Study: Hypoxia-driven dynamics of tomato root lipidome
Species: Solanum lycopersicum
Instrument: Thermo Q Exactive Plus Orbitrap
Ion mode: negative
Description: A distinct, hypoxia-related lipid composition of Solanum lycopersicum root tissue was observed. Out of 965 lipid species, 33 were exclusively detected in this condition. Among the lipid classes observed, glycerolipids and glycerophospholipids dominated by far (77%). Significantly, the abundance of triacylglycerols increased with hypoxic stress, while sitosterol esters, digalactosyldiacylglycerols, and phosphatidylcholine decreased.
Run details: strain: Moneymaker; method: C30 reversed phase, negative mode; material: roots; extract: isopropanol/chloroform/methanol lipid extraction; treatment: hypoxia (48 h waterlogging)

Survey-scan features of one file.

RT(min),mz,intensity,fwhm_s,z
26.56,194.8774,5.7e4,12,-
26.63,104.6402,7.3e4,4,-
26.65,683.6347,3.9e5,5,1
26.67,915.7295,4.2e5,5,1
26.67,112.9455,1.8e5,19,-
26.69,112.9803,2.0e5,17,-
26.74,929.7450,1.9e5,6,1
26.74,239.0594,8.1e4,6,-
26.76,146.9225,1.0e5,9,-
26.76,313.0785,6.1e4,6,-
26.78,224.8798,2.1e5,10,-
26.78,195.0242,1.1e5,7,-
26.78,188.8870,1.1e5,11,-
26.78,184.8889,9.3e4,10,-
26.80,280.8982,3.2e5,8,-
26.80,154.9725,2.0e5,7,-
26.80,146.9647,1.7e5,8,-
26.80,160.8916,1.1e5,11,-
26.80,165.8363,9.8e4,7,-
26.80,144.0266,9.5e4,7,-
26.80,264.9344,9.0e4,7,-
26.80,243.9528,8.7e4,13,-
26.80,250.1448,8.3e4,1377,1
26.80,293.0491,8.2e4,8,-
26.80,163.8392,8.1e4,7,-
26.80,234.9235,7.9e4,8,-
26.80,168.8352,6.8e4,10,-
26.80,384.9350,6.2e4,7,-
26.80,158.8920,5.7e4,8,-
26.80,239.1286,5.5e4,248,-
26.80,186.8872,5.4e4,10,-
26.86,797.7032,5.9e4,6,1
26.87,433.3686,1.1e5,13,1
26.89,113.0228,2.5e5,10,-
26.90,929.7452,1.9e5,6,1
26.95,134.8934,5.3e5,15,-
26.95,258.9007,2.3e5,8,-
26.95,118.9228,1.4e5,9,-
26.95,336.8556,1.2e5,8,1
26.95,200.8581,7.8e4,29,-
26.95,317.0057,7.5e4,19,1
26.98,334.8546,8.5e4,22,-
26.98,333.8559,7.0e4,9,-
26.98,330.8569,6.9e4,21,-
26.98,150.8884,6.1e4,14,-
27.00,143.0338,7.0e4,852,-
27.01,112.9806,2.2e5,20,-
27.04,195.0243,1.9e5,7,-
27.06,222.8777,5.1e5,13,-
27.06,220.8769,3.5e5,13,-
27.06,219.8781,3.4e5,7,-
27.06,216.8790,3.1e5,13,-
27.06,929.7451,3.0e5,5,1
27.06,154.9725,2.8e5,8,-
27.06,224.8798,2.0e5,27,-
27.06,221.8783,2.0e5,13,-
27.06,218.8773,2.0e5,7,-
27.06,170.8323,1.3e5,8,-
27.06,264.9344,1.2e5,5,-
27.06,165.8362,1.1e5,5,-
27.06,129.9745,1.0e5,7,-
27.06,168.8352,9.6e4,7,-
27.06,187.8879,9.4e4,14,-
27.06,163.8393,9.0e4,5,-
27.06,243.8534,8.8e4,20,-
27.06,196.8782,8.6e4,7,-
27.06,293.0491,7.3e4,7,-
27.06,192.8896,6.1e4,7,-
27.06,189.8882,6.1e4,12,-
27.06,172.8292,5.9e4,7,-
27.09,239.0595,1.2e5,5,-
27.09,313.0785,7.9e4,5,-
27.09,194.8774,5.8e4,12,-
27.16,243.9528,8.3e4,16,-
27.19,112.9800,1.9e5,17,-
27.21,134.8934,4.1e5,22,-
27.21,208.8481,1.1e5,42,-
27.21,317.0057,6.4e4,13,-
27.21,333.8559,6.1e4,13,-
27.24,239.0594,8.8e4,6,-
27.24,165.0398,5.6e4,5,-
27.26,146.9224,1.1e5,27,-
27.26,113.0219,9.2e4,9,-
27.29,280.8983,3.5e5,12,-
27.29,384.9353,1.6e5,7,-
27.29,146.9648,1.5e5,23,-
27.29,241.8562,1.2e5,12,-
27.29,234.9235,1.1e5,21,-
27.29,144.0266,8.9e4,8,-
27.29,186.1128,8.1e4,902,-
27.29,190.8585,7.7e4,13,-
27.29,285.0316,7.3e4,12,-
27.31,711.6662,4.7e5,6,1
27.31,294.9502,4.4e5,28,1
27.31,113.0230,2.1e5,6,-
27.36,112.9456,1.8e5,3,-
27.36,113.0240,1.2e5,2,-
27.37,112.9805,1.8e5,20,-
27.38,107.7549,5.5e4,5,-
27.40,146.9224,7.8e4,7,-
27.41,943.7608,4.6e5,5,1
27.50,134.8934,4.3e5,23,-
27.52,200.8581,5.9e4,76,-
27.55,146.9223,8.0e4,9,-
27.59,239.0594,8.9e4,5,-
27.59,313.0785,7.0e4,4,-
27.62,112.9801,2.4e5,27,-
27.63,113.0223,1.9e5,5,-
27.69,100.9321,5.2e5,18,-
27.69,983.7919,2.5e5,8,1
27.69,384.9353,2.2e5,10,-
27.69,144.0266,9.0e4,20,-
27.69,165.8363,7.4e4,9,-
27.69,146.9222,7.2e4,25,-
27.72,280.8983,3.4e5,17,1
27.72,163.8392,8.2e4,19,-
27.72,264.9344,6.3e4,9,-
27.75,113.0231,2.4e5,21,-
27.83,112.9806,2.1e5,30,-
27.87,739.6975,4.0e5,7,1
27.87,983.7920,1.2e5,5,1
27.92,112.9450,2.0e5,9,-
27.94,112.9875,2.0e5,47,-
27.94,226.9627,6.1e4,90,-
27.97,134.8934,4.4e5,15,-
27.97,112.9804,2.2e5,14,-
27.99,997.8075,1.7e5,6,1
28.02,971.7923,8.5e4,5,-
28.07,985.8079,1.5e5,6,1
28.12,753.7130,4.8e5,7,1
28.12,113.0233,2.2e5,16,-
28.15,997.8080,6.2e4,6,-
28.17,113.0222,2.0e5,14,-
28.22,112.9800,2.3e5,37,-
28.22,218.8774,2.1e5,54,-
28.22,264.9344,1.2e5,48,-
28.24,216.8791,3.4e5,66,-
28.24,154.9725,3.3e5,98,-
28.24,224.8798,2.1e5,30,-
28.24,190.8875,1.6e5,81,-
28.24,293.0491,1.6e5,10,1
28.24,188.8870,1.1e5,17,-
28.24,184.8889,9.9e4,50,-
28.24,186.8872,6.8e4,53,-
28.24,189.8882,6.4e4,72,-
28.24,192.8895,6.3e4,51,-
28.27,187.8879,9.6e4,69,-
28.32,227.9814,2.8e5,634,-
28.32,112.9456,2.0e5,12,-
28.34,999.8223,6.9e4,9,-
28.36,113.0224,2.4e5,8,-
28.36,767.7287,1.6e5,5,1
28.41,145.0859,8.5e4,879,-
28.46,112.9447,2.0e5,18,-
28.51,214.9087,8.8e4,83,-
28.51,295.9503,8.3e4,60,-
28.51,161.8930,5.7e4,70,-
28.54,280.8983,4.6e5,74,-
28.54,228.9054,3.3e5,182,-
28.54,213.9101,3.2e5,111,-
28.54,319.8726,3.1e5,102,-
28.54,195.0243,2.5e5,100,-
28.54,136.8904,2.5e5,16,-
28.54,317.0057,2.2e5,49,1
28.54,210.9158,1.4e5,92,-
28.54,348.8857,1.3e5,87,-
28.54,433.3686,1.3e5,12,-
28.54,196.8782,1.2e5,22,-
28.54,330.8569,1.0e5,23,-
28.54,397.8887,1.0e5,121,-
28.54,321.8697,9.7e4,103,-
28.54,268.8756,9.5e4,101,-
28.54,246.8523,9.3e4,114,-
28.54,335.8560,9.0e4,14,-
28.54,135.8935,8.4e4,15,-
28.54,455.8476,8.3e4,12,-
28.54,194.8775,8.0e4,24,-
28.54,236.9207,7.8e4,74,-
28.54,250.8470,7.2e4,109,-
28.54,190.8794,6.9e4,14,-
28.54,193.8787,6.2e4,36,-
28.54,332.8550,6.1e4,15,-
28.54,164.8880,5.6e4,13,-
28.57,396.8909,5.5e4,97,-
28.58,113.0229,2.3e5,7,-
28.58,781.7447,1.9e5,6,1
28.61,296.8931,6.9e4,24,-
28.61,112.9906,6.7e4,102,-
28.61,248.9467,5.9e4,101,-
28.68,180.9721,5.1e5,66,-
28.68,167.8333,9.6e4,7,-
28.68,103.9750,5.8e4,38,-
28.73,113.0229,2.4e5,6,-
28.73,112.9806,2.3e5,44,-
28.76,134.8934,4.0e5,8,-
28.80,165.8363,2.1e5,17,-
28.80,168.8352,1.4e5,59,-
28.80,144.0266,1.4e5,63,-
28.80,285.0316,1.3e5,202,-
28.80,167.8333,6.1e4,13,-
28.80,316.9475,5.5e4,71,-
28.82,241.8562,3.1e5,65,-
28.82,146.9648,3.0e5,43,-
28.82,163.8393,2.4e5,17,-
28.82,234.9235,2.1e5,100,-
28.82,170.8323,2.0e5,49,-
28.82,190.8585,1.7e5,59,-
28.82,243.8533,1.7e5,84,-
28.82,170.9432,1.5e5,20,-
28.82,192.8558,1.2e5,35,-
28.82,172.8291,1.1e5,33,-
28.82,129.9745,9.6e4,26,-
28.82,188.8871,9.1e4,27,-
28.82,175.9803,8.6e4,278,-
28.82,172.9403,5.7e4,18,-
28.84,243.9528,1.2e5,82,-
28.87,112.9799,2.2e5,13,-
28.89,228.9823,5.5e4,457,-
28.92,520.9099,7.8e4,55,-
28.97,112.9453,2.0e5,39,-
28.99,809.7757,1.4e5,6,1
29.08,112.9802,2.5e5,22,-
29.08,113.0222,2.0e5,6,-
29.20,113.0227,2.2e5,16,-
29.21,112.9802,2.0e5,23,-
29.35,837.8069,3.3e5,6,1
29.35,112.9804,2.2e5,37,-
29.38,134.8934,5.2e5,21,-
29.43,112.9458,1.8e5,15,-
29.63,336.8556,1.5e5,109,-
29.66,150.8884,7.0e4,87,-
29.66,338.8576,5.4e4,140,-
29.70,334.8547,1.0e5,124,-
29.79,112.9804,2.2e5,33,-
29.79,137.0344,7.1e4,587,-
29.82,879.8533,1.7e5,5,-
29.82,122.0233,8.1e4,682,-
29.82,112.9972,6.1e4,20,-
29.87,112.9447,1.6e5,6,-
29.92,100.9321,4.8e5,60,-
29.92,113.0240,1.2e5,9,-
29.92,333.8559,1.0e5,105,-
29.97,112.9806,2.0e5,22,-
29.99,138.0184,1.9e5,518,-
30.02,112.9804,2.1e5,36,-
30.07,113.0230,2.2e5,25,-
30.11,134.8934,4.8e5,16,-
30.11,119.9456,5.9e4,135,-
30.19,121.0281,1.9e5,927,-
30.21,112.9801,1.8e5,12,-
30.21,113.0239,1.4e5,5,-
30.28,196.8539,6.9e4,104,-
30.28,213.8465,1.5e5,175,-
30.30,182.8607,9.9e4,109,-
30.32,112.9449,1.8e5,16,-
30.32,179.8395,1.3e5,97,-
30.35,112.9803,2.1e5,17,-
30.38,174.8600,1.4e5,172,-
30.40,214.8459,3.5e5,177,-
30.40,299.9191,1.5e5,284,-
30.47,211.8456,9.9e4,157,-
30.48,134.8934,4.3e5,14,-
30.48,182.8558,8.3e4,110,-
30.49,214.8509,4.2e5,175,-
30.49,211.8502,3.6e5,165,-
30.49,201.8014,2.3e5,87,-
30.49,137.0232,8.9e4,639,-
30.49,243.7550,7.2e4,68,-
30.51,178.8581,1.6e5,145,-
30.51,179.8594,8.3e4,141,-
30.51,160.8409,6.7e4,86,-
30.53,113.0231,2.4e5,15,-
30.53,180.8586,2.3e5,161,-
30.53,177.8591,1.6e5,156,-
30.53,216.8479,1.5e5,177,-
30.55,176.8581,1.2e5,133,-
30.55,162.8380,6.6e4,77,-
30.57,181.8366,1.3e5,101,-
30.71,112.9801,2.2e5,28,-
30.71,241.7577,1.0e5,97,-
30.72,113.0231,2.4e5,24,-
30.72,127.0387,7.2e4,512,-
30.74,112.9446,1.8e5,9,-
30.75,193.8148,1.1e5,79,-
30.75,165.0183,7.2e4,161,-
30.78,112.9804,2.4e5,29,-
30.78,113.0223,1.5e5,6,-
30.80,321.8141,1.3e5,136,1
30.84,319.8171,1.5e5,137,-
30.86,198.8077,6.1e4,74,-
30.98,258.8756,9.1e4,344,-
31.01,288.8649,4.3e5,597,-
31.03,100.9321,4.7e5,36,-
31.03,134.8934,3.8e5,13,-
31.03,275.8241,2.9e5,132,-
31.03,277.8212,8.6e4,117,-
31.07,112.9802,2.4e5,38,-
31.15,113.0236,2.0e5,9,-
31.21,113.0224,2.2e5,4,-
31.36,112.9802,2.5e5,28,-
31.36,112.9463,1.3e5,4,-
31.41,284.8670,4.1e5,582,-
31.43,112.9450,2.0e5,6,-
31.46,273.8272,3.1e5,131,-
31.46,205.8391,5.9e4,125,-
31.54,194.0815,1.8e5,783,-
31.54,113.0220,1.6e5,5,-
31.54,252.8769,6.2e4,259,-
31.58,134.8934,4.0e5,16,-
31.58,188.8871,7.2e4,63,-
31.69,134.8937,4.0e5,6,-
31.71,289.8663,2.6e5,544,-
31.73,112.9456,2.0e5,9,-
31.73,113.0241,1.1e5,8,-
31.80,286.8653,2.4e5,614,-
31.80,232.9863,1.3e5,307,-
31.80,431.0870,5.5e4,40,-
31.82,256.8749,6.5e4,204,-
31.84,113.0228,2.5e5,9,-
31.93,112.9460,2.2e5,6,-
31.93,103.0386,2.0e5,695,-
31.94,112.9803,2.4e5,44,-
31.94,207.8362,5.8e4,249,-
31.98,134.8934,4.0e5,21,-
32.00,292.8678,2.7e5,510,-
32.00,113.0245,5.9e4,6,-
32.02,287.8661,4.3e5,610,-
32.08,100.9321,5.2e5,8,-
32.08,112.9805,2.4e5,39,-
32.10,112.9468,7.9e4,9,-
32.17,134.8937,3.9e5,7,-
32.25,112.9446,2.2e5,17,-
32.27,100.9321,5.1e5,7,-
32.27,188.8871,6.0e4,6,-
32.28,112.9804,2.5e5,24,-
32.33,113.0229,2.6e5,30,-
32.40,139.0058,6.8e4,401,-
32.54,112.9802,2.3e5,14,-
32.59,134.8934,4.0e5,15,-
32.61,112.9461,2.1e5,12,-
32.64,113.0237,2.1e5,7,-
32.66,158.8921,5.5e4,52,-
32.79,112.9802,2.6e5,18,-
32.79,215.0092,7.2e4,805,-
32.80,134.8934,4.3e5,18,-
32.83,112.9448,2.2e5,14,-
32.83,323.0472,6.5e4,341,-
32.87,113.0227,2.5e5,7,-
32.95,134.8937,3.9e5,6,-
33.00,212.8451,6.7e4,22,-
33.01,112.9804,2.5e5,31,-
33.01,112.9460,2.4e5,18,-
33.15,129.0180,1.0e5,1149,-
33.15,188.8871,9.4e4,185,-
33.17,112.9883,2.6e5,684,-
33.17,114.9884,1.8e5,547,-
33.20,112.9460,2.1e5,8,-
33.20,119.1064,1.0e5,650,-
33.22,112.9799,2.6e5,14,-
33.22,113.0239,1.9e5,9,-
33.27,113.0227,2.6e5,5,-
33.37,255.8760,6.3e4,318,-
33.43,112.9450,2.2e5,8,-
33.45,112.9804,2.4e5,24,-
33.45,162.0186,1.0e5,878,-
33.47,138.0184,1.8e5,191,1
33.51,113.0238,2.3e5,10,-
33.51,112.9462,2.1e5,5,-
33.56,112.9803,2.4e5,17,-
33.59,300.0676,1.0e5,466,-
33.59,158.8921,5.7e4,45,-
33.62,368.9614,6.2e4,305,-
33.65,134.8934,4.1e5,11,-
33.67,112.9457,2.3e5,11,-
33.83,113.0230,2.5e5,12,-
33.87,112.9802,2.4e5,27,-
33.93,112.9807,2.0e5,3,-
33.97,113.0225,2.6e5,4,-
33.99,112.9875,2.3e5,101,-
34.06,113.0231,2.6e5,7,-
34.11,134.8934,4.0e5,16,-
34.13,112.9801,2.6e5,25,-
34.13,112.9459,2.2e5,6,-
34.18,112.9448,2.2e5,33,-
34.23,113.0225,2.1e5,8,-
34.29,158.8921,6.2e4,10,-
34.36,134.8934,4.3e5,12,-
34.38,112.9801,2.8e5,34,-
34.50,158.8920,5.5e4,10,-
34.51,113.0230,2.8e5,22,-
34.54,113.0216,8.6e4,6,-
34.65,134.8934,4.4e5,19,-
34.71,101.9323,8.5e4,56,-
34.73,150.8884,7.1e4,328,-
34.81,112.9805,2.2e5,9,-
34.83,112.9458,2.3e5,10,-
34.90,113.0227,2.4e5,9,-
35.05,112.9453,2.3e5,10,-
35.07,112.9977,5.8e4,6,-
35.13,112.9462,1.8e5,6,-
